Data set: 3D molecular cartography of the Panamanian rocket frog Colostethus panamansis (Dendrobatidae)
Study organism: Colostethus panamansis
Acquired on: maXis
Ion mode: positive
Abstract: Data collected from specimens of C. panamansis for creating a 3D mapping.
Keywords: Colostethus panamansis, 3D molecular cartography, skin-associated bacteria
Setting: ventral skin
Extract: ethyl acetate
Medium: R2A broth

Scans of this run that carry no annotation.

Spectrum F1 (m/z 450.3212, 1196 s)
m/z:
450.324,447.326,405.305,393.234,391.256,391.170,390.189,360.324,359.306,358.303,340.353,333.165,323.088,317.208,295.147,291.152,281.128,268.080,253.099,251.160,237.100,228.230,217.110,207.102,200.199,184.094,169.049,162.061,141.089,125.131,123.109,103.009
height:
75,24,25,18,17,20,17,100,16,16,19,19,20,20,32,16,19,18,18,16,28,27,22,20,22,21,16,28,22,16,22,16

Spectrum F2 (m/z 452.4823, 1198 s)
m/z:
452.483,450.316,433.000,369.149,366.851,361.329,335.192,332.196,277.141,277.101,270.110,265.143,261.058,258.115,256.265,251.035,249.174,229.234,229.039,228.230,223.095,221.114,217.048,209.078,205.086,200.204,195.063,193.079,191.145,147.997,125.042
height:
100,6,4,4,3,4,4,4,5,4,5,5,4,5,5,4,4,4,4,11,6,3,5,3,5,5,4,5,3,4,4

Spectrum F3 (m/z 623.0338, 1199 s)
m/z:
623.030,621.447,620.463,602.030,558.009,541.005,540.008,478.984,477.992,475.995,457.980,455.990,416.964,415.975,414.962,413.976,395.967,393.967,373.974,371.972,352.951,351.964,333.959,331.953,290.011,289.949,287.949,269.937,251.024,164.955,123.995
height:
100,4,4,3,24,11,70,4,30,18,7,21,3,13,3,15,8,23,5,4,4,13,5,23,6,8,5,6,3,3,3

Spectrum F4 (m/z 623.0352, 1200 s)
m/z:
623.034,559.018,558.015,541.008,540.007,494.007,478.993,477.991,475.990,457.983,455.987,416.960,415.972,414.968,413.979,395.971,393.971,391.969,373.965,351.958,336.946,331.955,309.949,291.941,289.938,287.947,274.929,269.937,245.937
height:
100,4,28,12,81,6,4,39,16,6,18,4,15,4,12,5,19,6,7,5,4,12,4,6,4,6,4,5,4

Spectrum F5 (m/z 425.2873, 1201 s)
m/z:
425.287,423.301,423.128,409.287,389.210,382.231,379.170,364.222,349.180,347.173,333.132,323.152,315.114,309.162,298.163,295.147,293.138,282.180,261.098,257.094,251.118,237.112,223.093,213.112,210.145,209.082,197.078,193.125,192.141,179.075,178.103,173.013,163.005,149.099,132.985,113.105
height:
100,7,4,5,3,4,5,4,6,4,5,7,5,3,15,5,4,4,3,4,14,9,3,3,4,5,5,4,4,7,4,5,5,3,4,3

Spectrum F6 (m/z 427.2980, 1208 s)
m/z:
427.300,409.283,389.190,382.279,382.235,363.287,343.213,305.103,298.158,296.151,291.125,267.079,257.195,257.096,253.108,238.122,237.112,232.064,226.955,223.107,212.130,195.102,184.889,175.030,162.994,159.040,158.962,115.038
height:
100,8,5,8,11,5,6,5,10,8,5,5,5,6,7,6,7,5,5,6,5,10,6,6,5,6,14,5

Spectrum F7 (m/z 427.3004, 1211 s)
m/z:
427.303,381.220,369.167,367.162,365.203,360.225,357.143,352.192,335.183,300.172,299.116,298.165,273.263,251.119,249.095,238.122,233.118,233.043,231.083,222.053,213.142,175.035,167.111,158.966,141.115,140.040,118.079,113.026
height:
100,5,4,6,7,6,8,4,6,6,5,8,7,6,4,6,4,6,5,4,4,7,8,7,4,5,6,6

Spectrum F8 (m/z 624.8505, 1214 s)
m/z:
623.032,622.030,558.014,541.017,540.009,477.990,475.987,455.987,420.886,393.972,354.901,352.899,331.960,226.950,218.922,216.922,158.964
height:
23,100,7,4,7,3,4,3,2,5,2,3,2,21,6,19,12

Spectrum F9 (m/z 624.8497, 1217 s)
m/z:
623.031,622.030,558.021,540.007,477.988,475.990,455.989,420.878,415.976,413.977,393.972,352.896,226.954,218.917,216.923,158.963
height:
27,100,4,11,5,2,3,3,2,4,4,4,24,5,15,15

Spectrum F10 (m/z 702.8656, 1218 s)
m/z:
430.914,377.250,362.924,294.938,227.956,226.951,158.964
height:
5,2,16,6,6,100,22

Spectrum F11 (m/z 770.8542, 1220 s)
m/z:
430.914,362.926,294.938,228.958,227.955,226.951,216.924,158.965
height:
18,24,8,2,7,100,2,15

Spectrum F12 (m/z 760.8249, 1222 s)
m/z:
757.567,727.461,674.499,624.848,588.553,496.804,488.873,430.912,424.866,422.876,420.889,378.250,367.077,362.930,361.002,354.895,352.900,343.225,336.930,299.075,294.936,292.860,284.900,282.986,282.962,227.953,226.952,219.057,218.919,216.923,216.101,203.011,200.959,190.045,160.983,158.965
height:
3,2,3,3,3,3,3,12,3,4,11,3,3,8,3,6,17,2,3,2,7,3,3,5,3,5,100,3,7,52,3,3,3,3,3,12

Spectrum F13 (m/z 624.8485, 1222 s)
m/z:
623.030,622.029,558.017,541.017,540.008,477.988,429.081,373.970,362.930,355.063,331.965,226.951,218.917,216.922,158.964
height:
21,100,4,3,16,5,3,2,2,3,3,27,4,16,9

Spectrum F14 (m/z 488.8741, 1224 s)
m/z:
487.307,487.255,487.203,446.354,444.356,423.121,413.817,409.131,388.331,354.888,349.267,310.344,282.974,267.001,249.991,241.105,226.950,218.919,216.924,207.096,207.068,176.066,159.964,158.965,158.134,148.937,147.047
height:
5,8,8,8,33,10,6,5,5,6,7,8,7,5,7,5,100,8,54,9,5,7,6,70,7,7,6

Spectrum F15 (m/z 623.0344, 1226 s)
m/z:
623.034,602.037,559.019,558.013,541.006,540.005,477.987,475.987,457.977,456.987,455.986,433.995,416.970,415.969,413.974,393.967,388.261,353.955,352.963,351.961,333.951,332.950,331.952,329.962,294.940,292.919,290.940,289.939,267.947,266.920,248.977,226.950,216.921,164.999,158.966,97.103
height:
95,6,5,39,9,100,41,22,7,10,31,5,5,15,19,12,4,4,5,16,5,6,7,7,8,10,5,8,5,5,6,19,20,7,8,4

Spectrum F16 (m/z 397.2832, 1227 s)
m/z:
379.338,353.307,353.282,353.046,338.232,337.235,336.229,322.210,295.182,293.191,292.175,291.167,252.182,250.139,249.129,248.126,237.136,236.122,234.148,234.111,225.158,216.924,207.104,206.114,194.976,194.116,180.102,167.076,161.095,160.117,141.039,112.073,112.025
height:
6,5,5,5,5,23,100,5,5,5,12,33,6,6,5,5,8,10,6,14,10,5,5,6,4,6,10,4,5,6,6,10,7

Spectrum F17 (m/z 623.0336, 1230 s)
m/z:
623.030,602.022,559.018,558.012,541.007,540.007,478.967,477.992,475.989,455.987,415.971,413.974,411.978,393.971,352.958,351.960,331.951,329.953,290.009,289.946
height:
100,4,4,28,10,88,4,33,14,12,13,8,4,21,5,10,10,4,4,6

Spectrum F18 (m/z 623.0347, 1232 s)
m/z:
623.030,558.017,541.010,540.005,477.989,475.994,457.984,455.988,416.956,415.977,414.963,413.978,393.969,391.979,353.955,351.963,331.954,329.957,291.939,289.943,247.933
height:
100,34,10,100,39,23,7,20,5,8,5,15,21,4,8,9,8,5,6,7,5

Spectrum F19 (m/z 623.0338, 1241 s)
m/z:
623.031,558.016,541.006,540.006,478.988,477.991,475.993,457.980,455.989,415.971,413.977,395.967,393.970,391.971,353.956,351.961,331.953,329.957,291.940,289.942,287.952,269.935,125.993
height:
96,30,11,100,6,36,22,6,19,12,14,3,24,4,4,8,11,3,4,7,5,5,5

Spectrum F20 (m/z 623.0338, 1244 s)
m/z:
623.032,558.019,541.005,540.006,478.987,477.987,475.994,457.981,455.989,415.971,413.977,395.967,393.972,373.967,353.953,351.959,331.955,311.949,309.947,290.924,289.943,269.936
height:
100,35,12,100,4,41,22,5,23,14,14,6,19,5,5,9,13,4,4,4,6,6

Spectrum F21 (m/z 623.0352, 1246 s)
m/z:
623.032,559.020,558.016,541.012,540.006,477.990,475.994,457.983,455.987,415.974,413.978,395.969,393.969,353.960,351.959,349.968,331.953,291.937,290.928,289.943,287.947
height:
100,4,25,13,79,26,14,4,15,11,11,4,18,4,7,4,8,5,5,4,4

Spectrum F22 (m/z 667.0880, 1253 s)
m/z:
641.003,635.774,623.083,623.034,622.028,621.767,620.916,614.653,602.021,590.234,567.769,558.003,555.256,553.666,540.003,515.147,477.986,434.776,413.976,400.035,277.103,245.871
height:
3,3,2,18,100,3,2,3,5,3,3,2,4,3,10,3,3,3,4,2,3,2

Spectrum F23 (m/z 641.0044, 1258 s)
m/z:
622.028,618.103,603.654,602.785,602.067,602.030,582.014,564.786,552.038,545.703,543.774,530.951,524.751,519.693,506.336,501.948,495.995,490.903,486.900,485.927,478.806,456.774,450.395,414.996,396.897,292.093,291.062,227.023,226.972
height:
21,20,20,20,47,100,24,29,30,20,18,22,20,23,22,18,18,20,20,21,21,21,18,24,23,26,28,26,25
